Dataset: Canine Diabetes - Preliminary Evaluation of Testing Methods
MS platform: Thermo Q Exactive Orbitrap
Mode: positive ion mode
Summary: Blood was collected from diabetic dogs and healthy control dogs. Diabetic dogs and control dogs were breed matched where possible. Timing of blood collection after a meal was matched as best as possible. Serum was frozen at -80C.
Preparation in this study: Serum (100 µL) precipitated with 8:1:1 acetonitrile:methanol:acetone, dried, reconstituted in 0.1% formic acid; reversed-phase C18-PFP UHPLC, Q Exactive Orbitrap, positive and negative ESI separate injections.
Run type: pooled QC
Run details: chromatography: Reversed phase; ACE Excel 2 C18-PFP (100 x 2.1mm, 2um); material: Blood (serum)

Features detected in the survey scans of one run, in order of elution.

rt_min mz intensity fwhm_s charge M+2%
8.28 102.0062 2.5e5 6 - -
8.29 354.1935 1.5e6 3 3 -
8.29 153.1271 3.0e5 2 1 -
8.29 187.0961 1.2e6 2 1 -
8.29 205.1066 6.2e5 2 1 -
8.29 227.0887 3.1e5 2 1 -
8.29 151.5489 2.9e5 2 - -
8.30 155.1063 1.5e6 2 1 -
8.30 147.0620 1.5e6 2 - -
8.30 137.0959 1.4e6 2 1 -
8.30 163.0568 1.1e6 2 2 -
8.30 190.1434 5.9e5 2 1 -
8.30 105.0908 3.4e5 2 - -
8.30 167.5752 2.4e5 2 2 -
8.30 101.0234 2.2e5 2 - -
8.30 119.0854 2.8e5 2 1 -
8.30 195.0989 3.4e5 2 - -
8.30 530.7874 2.5e5 3 1 -
8.32 79.0178 3.9e5 2 - -
8.33 139.0751 3.0e5 4 - -
8.33 102.0071 2.5e5 8 - -
8.33 83.5169 2.3e5 3 - -
8.34 137.1323 4.2e5 2 1 -
8.34 271.1145 4.1e5 2 1 -
8.34 89.5067 1.2e6 4 - -
8.34 143.1064 4.6e5 2 1 -
8.34 125.0960 2.3e5 2 - -
8.34 254.1142 2.2e5 2 - -
8.35 194.1148 7.6e5 6 - -
8.36 234.1311 4.0e5 2 1 -
8.37 97.9913 5.5e5 177 - -
8.37 209.1143 2.8e5 3 - -
8.37 79.0178 3.7e5 3 - -
8.37 141.0438 2.8e5 2 - -
8.37 180.0805 2.2e5 3 - -
8.38 216.1589 1.2e6 2 1 -
8.38 153.0907 1.1e6 2 1 -
8.38 202.1433 4.0e5 2 1 -
8.38 146.0542 3.8e5 2 - -
8.38 143.0701 3.0e5 2 - -
8.38 211.1435 6.9e5 2 1 -
8.39 264.1950 8.0e5 2 1 -
8.39 295.1144 5.0e5 3 1 -
8.39 140.0543 3.1e5 2 - -
8.39 159.1013 5.7e5 2 1 -
8.39 172.1329 6.6e5 10 1 -
8.40 81.0697 9.6e5 1 - -
8.40 227.1271 4.9e5 2 1 -
8.40 79.0178 4.5e5 2 - -
8.41 233.1570 6.1e5 3 1 -
8.41 156.0478 5.4e5 3 2 -
8.41 151.5491 5.4e5 2 2 -
8.41 145.0462 2.8e5 3 - -
8.41 141.5246 2.3e5 2 - -
8.41 133.5383 1.6e6 3 - -
8.41 162.0378 9.7e5 2 2 -
8.41 95.0854 8.8e5 2 1 -
8.41 205.0971 6.9e5 3 - -
8.41 118.0650 6.4e5 2 1 -
8.41 231.0598 5.5e5 2 1 -
8.41 79.0541 4.0e5 2 - -
8.41 101.0233 3.5e5 2 - -
8.41 230.1382 3.0e5 3 - -
8.41 143.0454 2.7e5 3 - -
8.41 198.0806 2.6e5 2 - -
8.41 226.5827 1.7e6 2 2 -
8.41 218.1381 1.6e6 3 1 -
8.41 216.1225 1.4e6 2 1 -
8.41 417.1486 1.3e6 2 1 2
8.41 266.0692 1.2e6 3 1 -
8.41 282.0415 9.4e5 2 1 16
8.41 146.0629 9.4e5 3 - -
8.41 411.1316 9.3e5 2 1 -
8.41 225.0519 7.9e5 2 1 -
8.41 246.1330 4.3e5 2 - -
8.41 395.1684 2.7e5 2 1 -
8.41 171.1488 2.2e5 95 - -
8.41 210.1118 2.2e5 2 1 -
8.42 143.1065 9.6e5 2 1 -
8.42 201.1117 8.2e5 2 1 -
8.42 125.0959 4.7e5 2 - -
8.42 251.1846 3.6e5 4 - -
8.42 273.1663 3.3e5 4 1 -
8.42 427.1034 3.0e5 2 1 -
8.42 222.0828 2.4e5 1 - -
8.42 146.5641 2.3e5 3 - -
8.42 272.0866 2.3e5 2 - -
8.42 219.1223 6.5e5 2 1 -
8.42 183.1016 3.6e5 2 - -
8.42 241.1045 2.7e5 2 - -
8.43 167.1063 2.5e5 2 - -
8.43 459.2552 2.3e5 2 1 -
8.43 79.0178 4.0e5 2 - -
8.44 279.1696 3.5e5 2 1 -
8.44 271.1149 2.7e5 2 - -
8.44 153.5778 7.7e5 2 2 -
8.44 142.0699 2.9e5 2 - -
8.44 89.5066 1.2e6 4 - -
8.44 133.0646 9.5e5 2 - -
8.45 99.0138 2.9e5 10 - -
8.45 184.1328 7.4e5 2 1 -
8.45 194.1148 6.3e5 4 1 -
8.45 82.5371 4.5e5 7 - -
8.45 224.1252 4.1e5 2 1 -
8.46 215.1273 1.6e6 2 1 -
8.46 156.5593 4.1e5 2 2 -
8.46 102.0607 2.7e5 5 - -
8.46 168.0672 2.4e5 2 - -
8.46 83.5169 2.3e5 7 - -
8.46 82.0221 5.7e5 8 - -
8.46 233.1377 5.6e5 2 1 -
8.46 197.1167 4.0e5 2 1 -
8.46 177.0724 3.3e5 2 2 -
8.46 255.1197 2.4e5 2 1 -
8.47 89.5067 1.2e6 3 - -
8.47 79.0178 3.4e5 1 - -
8.49 207.1586 2.6e5 9 1 -
8.49 229.1406 2.2e5 7 - -
8.50 141.0620 1.2e6 2 - -
8.50 79.0178 3.3e5 1 - -
8.50 97.1012 3.2e5 2 - -
8.50 459.2556 2.6e5 2 1 -
8.50 152.5700 2.5e5 2 2 -
8.50 240.0901 2.5e5 2 - -
8.50 161.1169 4.4e5 2 1 -
8.50 161.5752 2.8e5 2 2 -
8.51 129.0075 7.3e5 2 - -
8.51 150.0226 5.4e5 2 2 -
8.51 197.0077 4.4e5 2 - -
8.51 79.0178 3.4e5 3 - -
8.51 213.0177 2.8e5 2 - -
8.51 256.0785 2.3e5 2 1 -
8.51 138.0128 1.2e6 2 - -
8.51 116.0341 7.2e5 2 1 -
8.51 132.0290 6.5e5 2 1 -
8.51 88.0393 5.6e5 2 - -
8.51 160.0237 4.6e5 2 - -
8.51 127.5259 4.4e5 2 - -
8.51 140.0542 2.9e5 2 - -
8.52 236.1486 5.8e5 2 1 6
8.52 217.5516 3.3e5 2 2 -
8.52 149.5514 1.2e6 2 - -
8.52 158.5567 8.4e5 2 2 -
8.53 283.1145 4.1e5 2 1 -
8.53 89.5066 1.1e6 1 - -
8.54 82.5371 4.1e5 3 - -
8.56 136.5438 9.5e5 2 - -
8.56 111.0803 4.4e5 2 1 -
8.56 159.5596 2.5e5 2 2 -
8.56 148.5533 1.7e6 2 - -
8.56 194.0695 1.5e6 2 2 -
8.56 254.0693 8.9e5 2 1 -
8.56 214.5826 7.4e5 2 2 -
8.56 127.5384 6.8e5 2 - -
8.56 270.0416 6.2e5 2 1 12
8.56 129.0908 4.1e5 2 1 -
8.56 387.1316 4.0e5 2 1 -
8.56 139.0751 3.5e5 3 - -
8.56 140.0630 3.4e5 2 - -
8.56 79.0178 3.0e5 1 - -
8.56 169.0855 1.4e6 2 1 -
8.56 191.0674 3.5e5 2 1 -
8.57 280.1536 1.3e6 2 1 -
8.57 89.5067 1.1e6 2 - -
8.58 70.0125 1.0e6 43 - -
8.58 82.0221 5.7e5 2 - -
8.58 82.5371 4.5e5 17 - -
8.58 79.0178 3.1e5 1 - -
8.58 181.0855 3.1e5 2 1 -
8.58 216.1225 2.5e5 2 1 -
8.58 160.0515 2.1e5 2 2 -
8.59 213.1116 1.4e6 3 1 -
8.60 258.1693 9.9e5 3 1 -
8.60 230.1382 6.6e5 3 1 -
8.60 244.1537 3.3e5 3 1 -
8.60 404.5552 2.7e5 3 3 -
8.61 158.5568 4.3e5 2 2 -
8.61 236.1486 2.6e5 2 1 -
8.61 241.1040 1.6e6 2 1 -
8.61 149.5515 8.8e5 2 - -
8.61 143.0700 3.8e5 2 1 -
8.62 154.9899 4.6e5 176 - -
8.62 279.1697 3.2e5 2 - -
8.62 120.0443 7.4e5 2 1 -
8.62 138.0548 1.0e6 2 1 -
8.62 82.0221 5.9e5 5 - -
8.63 89.5067 1.3e6 1 - -
8.63 139.0177 7.4e5 144 - -
8.63 102.0071 2.7e5 8 - -
8.63 363.2368 2.5e5 2 1 -
8.64 89.5067 1.2e6 2 - -
8.64 92.5223 5.1e5 48 - -
8.64 83.5169 2.2e5 6 - -
8.64 271.1145 5.5e5 2 1 -
8.65 294.1904 2.3e5 2 1 -
8.66 193.0831 9.4e5 2 1 -
8.66 216.1589 6.1e5 2 1 -
8.66 79.0178 3.5e5 1 - -
8.67 146.0542 6.8e5 2 - -
8.67 153.0907 5.8e5 2 1 -
8.67 350.0473 5.1e5 4 - -
8.67 324.9930 2.5e5 4 - -
8.68 139.0516 1.4e6 2 1 -
8.68 143.1064 1.1e6 2 1 -
8.68 129.0909 2.4e5 4 1 -
8.69 189.0647 1.6e6 2 - -
8.69 309.0207 1.5e6 4 1 -
8.69 125.0960 5.4e5 2 1 -
8.69 212.1401 4.4e5 2 1 -
8.69 232.9849 3.6e5 4 1 -
8.69 164.5584 3.6e5 2 2 -
8.69 79.0178 3.4e5 3 - -
8.69 267.1198 3.3e5 2 1 -
8.69 227.1271 3.1e5 2 1 -
8.69 278.1591 2.8e5 2 1 -
8.69 245.1378 2.7e5 2 1 -
8.70 283.1145 3.1e5 2 1 -
8.70 221.6087 2.4e5 3 2 -
8.71 246.1694 1.5e6 2 1 -
8.71 363.2367 6.9e5 3 1 2
8.71 385.2188 5.0e5 1 1 -
8.71 232.1538 4.8e5 2 1 -
8.71 165.0908 2.2e5 2 - -
8.71 161.0594 5.4e5 2 2 -
8.71 183.1012 5.1e5 2 1 -
8.71 218.1382 2.8e5 2 1 -
8.71 243.1221 2.4e5 2 1 -
8.72 89.5067 1.2e6 5 - -
8.72 137.0959 3.3e5 4 - -
8.73 82.0221 5.2e5 3 - -
8.73 147.0620 2.4e5 2 - -
8.73 169.0856 3.6e5 3 - -
8.73 116.0705 2.6e5 4 - -
8.73 102.0611 2.4e5 6 - -
8.75 459.2555 3.3e5 3 1 -
8.75 89.0597 2.9e5 1 - -
8.75 150.0531 4.2e5 2 2 -
8.76 298.0955 1.2e6 2 1 -
8.76 87.0440 1.1e6 2 1 -
8.76 475.1844 9.8e5 2 1 7
8.76 314.0676 8.5e5 2 1 19
8.76 481.2013 8.4e5 2 1 -
8.76 236.1486 6.9e5 2 1 -
8.76 263.0859 5.5e5 2 1 -
8.76 162.0760 4.1e5 2 2 -
8.76 172.0610 4.0e5 2 2 -
8.76 190.5779 4.0e5 2 2 -
8.76 79.0178 3.9e5 4 - -
8.76 146.1173 3.7e5 2 - -
8.76 141.5627 3.6e5 2 - -
8.76 212.0226 3.0e5 2 1 -
8.76 313.0594 2.3e5 2 - -
8.76 155.1064 9.9e5 2 1 -
8.76 257.0676 2.2e5 2 1 -
8.76 210.1009 3.6e5 2 2 -
8.76 142.1225 2.7e5 3 - -
8.77 180.1590 1.8e6 3 1 -
8.77 89.0597 5.5e5 2 - -
8.77 107.0702 1.7e6 3 1 -
8.77 208.0963 8.2e5 2 1 -
8.77 142.0699 7.5e5 3 - -
8.77 130.5620 2.3e5 3 - -
8.78 208.1903 3.2e5 3 1 -
8.78 213.1592 2.3e5 2 - -
8.78 89.5067 1.2e6 3 - -
8.79 82.0221 5.2e5 4 - -
8.79 95.0438 2.4e5 26 - -
8.80 267.1197 3.8e5 2 1 -
8.80 319.1280 2.9e5 2 1 -
8.80 146.0597 2.3e5 2 - -
8.81 147.0620 2.2e5 2 - -
8.82 155.1063 9.2e5 2 1 -
8.82 153.0907 7.7e5 2 1 -
8.82 158.5701 2.2e5 2 2 -
8.83 180.0491 9.8e5 2 2 -
8.83 82.0221 6.2e5 5 - -
8.83 329.1563 3.2e5 2 1 -
8.83 168.5410 2.3e5 2 - -
8.83 159.5357 2.6e5 2 2 -
8.83 268.1900 2.2e5 2 1 -
8.84 235.0935 5.2e5 2 1 -
8.85 83.5168 2.2e5 1 - -
8.85 202.1434 2.4e5 2 1 -
8.86 184.1328 2.1e5 2 - -
8.86 139.0751 5.6e5 3 1 -
8.86 231.1222 2.8e5 2 1 -
8.86 95.0438 2.2e5 1 - -
8.87 89.5067 1.3e6 3 - -
8.87 253.1040 4.8e5 3 1 -
8.87 79.0178 3.2e5 1 - -
8.87 179.0634 3.1e5 3 1 -
8.87 102.0066 3.0e5 16 - -
8.88 109.0224 6.3e5 93 - -
8.88 82.0221 5.9e5 3 - -
8.88 99.0138 2.7e5 19 - -
8.88 83.5169 2.3e5 3 - -
8.88 313.1533 2.1e5 2 1 -
8.88 245.1378 2.9e5 2 1 -
8.88 283.0069 6.9e5 2 1 94
8.89 216.1590 2.7e5 2 1 -
8.89 452.7367 2.9e5 3 2 -
8.89 238.1072 3.3e5 2 1 -
8.89 264.1951 2.3e5 2 1 -
8.90 185.0230 3.6e5 47 1 -
8.91 79.0178 3.3e5 5 - -
8.91 201.1117 3.0e5 5 1 -
8.92 239.0884 1.8e6 3 1 1
8.92 217.1065 6.6e5 3 1 -
8.92 238.0978 2.2e5 2 - -
8.92 155.1063 5.4e5 3 1 -
8.92 271.1146 4.3e5 2 1 -
8.93 110.5217 8.2e5 47 - -
8.93 137.0959 2.5e5 2 - -
8.93 83.5169 2.2e5 4 - -
8.94 280.1748 2.9e5 2 1 -
8.94 253.1767 2.3e5 2 1 -
8.94 285.1302 3.7e5 3 1 -
8.94 109.0416 2.2e5 26 - -
8.94 104.0301 1.5e6 46 - -
8.94 304.2111 7.4e5 2 1 -
8.94 167.1063 4.1e5 2 1 7
8.94 331.2082 2.8e5 4 - -
8.94 95.0438 2.4e5 11 - -
8.95 82.0222 5.9e5 16 - -
8.95 158.5336 4.1e5 2 2 -
8.95 168.1017 3.0e5 2 1 8
8.95 196.0600 8.5e5 2 1 -
8.95 190.0835 7.4e5 2 1 -
8.95 185.1280 4.8e5 2 1 6
8.95 309.2263 2.6e5 5 1 -
8.95 213.1591 2.3e5 2 1 -
8.95 82.5371 4.1e5 8 - -
8.95 121.0283 2.3e5 2 - -
8.96 129.1272 1.1e6 2 1 -
8.96 111.1166 2.3e5 2 - -
8.97 89.5067 1.2e6 1 - -
8.97 153.0543 4.8e5 3 1 -
8.97 99.0138 2.8e5 8 - -
8.97 260.1850 1.2e6 2 1 -
8.98 229.1427 3.4e5 2 1 -
8.99 363.2366 2.6e5 4 - -
9.00 102.5323 6.4e5 94 - -
9.00 102.0608 3.0e5 23 - -
9.00 181.0855 2.3e5 2 1 -
9.01 167.0594 2.4e5 2 2 -
9.01 199.0961 2.2e5 3 - -
9.01 230.1381 1.7e6 2 1 -
9.01 258.1693 1.6e6 2 1 -
9.01 291.1795 1.5e6 2 1 -
9.01 123.0802 1.1e6 2 1 -
9.01 244.1537 6.8e5 2 1 -
9.01 255.1583 4.0e5 2 1 -
9.01 221.6087 3.3e5 5 - -
9.01 173.1169 8.6e5 2 1 -
9.01 141.0907 6.0e5 3 1 -
9.01 206.0933 4.6e5 2 2 -
9.01 79.0178 3.3e5 4 - -
9.01 83.5169 2.2e5 4 - -
9.02 111.5367 4.6e5 94 - -
9.02 207.1586 5.9e5 2 1 -
9.02 148.0698 3.8e5 2 - -
9.02 154.0517 3.5e5 3 2 -
9.02 224.1850 2.9e5 2 1 -
9.03 139.1115 1.1e6 2 1 -
9.03 304.2111 3.0e5 2 1 -
9.04 82.5371 3.8e5 8 - -
9.04 329.1560 3.0e5 3 1 -
9.04 90.5067 2.2e5 2 - -
9.05 112.0178 9.9e5 48 - -
9.05 138.0568 2.2e5 2 - -
9.05 155.1063 1.4e6 2 1 -
9.05 89.5066 1.3e6 1 - -
9.05 137.0959 7.7e5 2 1 -
9.05 345.2262 3.0e5 2 1 -
9.05 147.0620 2.8e5 4 - -
9.05 158.5700 2.5e5 2 2 -
9.05 111.5218 2.3e5 27 - -
9.05 123.0488 5.7e5 46 - -
9.06 131.5333 2.1e5 26 - -
9.07 94.0451 1.6e6 94 - -
9.07 89.5066 1.3e6 1 - -
9.07 103.0314 4.0e5 46 - -
9.07 243.1221 2.8e5 2 1 -
9.07 265.1039 8.4e5 2 1 -
9.07 95.0438 2.5e5 9 - -
9.08 202.1223 6.3e5 3 1 -
9.08 89.5067 1.2e6 3 - -
9.09 139.1115 1.1e6 2 1 -
9.09 159.5778 2.9e5 2 2 -
9.09 153.0907 3.2e5 3 1 -
9.09 79.0178 3.1e5 3 - -
9.09 148.0698 2.6e5 2 - -
9.10 255.1196 1.7e6 2 1 -
9.10 156.5593 9.3e5 2 2 -
9.10 157.0857 3.4e5 4 1 -
9.10 250.1643 2.5e5 2 - -
9.10 165.5646 4.0e5 2 2 -
9.10 271.1648 2.9e5 3 1 -
9.10 79.0178 3.6e5 3 - -
9.11 147.0620 2.6e5 2 - -
